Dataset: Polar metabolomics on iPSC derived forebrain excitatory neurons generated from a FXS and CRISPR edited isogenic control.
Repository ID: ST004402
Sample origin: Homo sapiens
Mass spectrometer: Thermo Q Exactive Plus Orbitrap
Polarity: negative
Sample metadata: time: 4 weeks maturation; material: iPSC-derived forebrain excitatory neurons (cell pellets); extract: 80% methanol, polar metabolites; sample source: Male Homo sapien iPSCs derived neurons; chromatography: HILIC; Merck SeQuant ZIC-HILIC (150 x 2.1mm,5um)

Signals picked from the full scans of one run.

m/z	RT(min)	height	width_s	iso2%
277.071	5.78	3.3e4	14	-
237.111	5.80	2.2e5	7	-
237.057	5.80	2.0e5	8	-
436.167	5.80	1.9e5	16	-
237.129	5.80	1.8e5	5	-
237.068	5.80	1.6e5	10	-
79.953	5.80	1.0e5	20	-
237.118	5.80	8.5e4	6	-
237.041	5.80	8.4e4	14	-
131.009	5.80	5.8e4	13	-
126.030	5.80	5.3e4	7	-
237.139	5.80	5.1e4	7	-
115.058	5.80	4.6e4	16	-
141.030	5.80	4.2e4	6	-
124.970	5.80	4.0e4	7	-
235.076	5.80	2.1e5	17	-
240.099	5.80	1.1e5	16	-
241.092	5.80	4.4e4	17	-
440.172	5.80	3.3e4	6	-
131.083	5.82	1.6e5	17	-
115.014	5.82	9.5e4	4	-
260.077	5.82	7.4e4	20	-
158.081	5.82	6.5e4	37	-
243.087	5.82	3.6e4	7	-
87.089	5.82	3.4e4	10	-
237.114	5.84	7.9e4	9	-
157.086	5.84	5.1e4	10	-
193.065	5.84	4.2e4	9	-
158.126	5.84	3.8e4	6	-
187.081	5.87	5.9e4	23	-
167.107	5.87	5.2e4	17	-
337.017	5.87	4.6e4	10	-
132.090	5.89	1.6e5	17	-
128.071	5.89	1.4e5	30	-
140.985	5.89	1.1e5	19	-
130.070	5.89	1.0e5	13	-
172.070	5.89	7.9e4	46	-
257.079	5.89	4.6e4	11	-
187.098	5.89	4.4e4	11	-
140.071	5.91	1.1e5	39	-
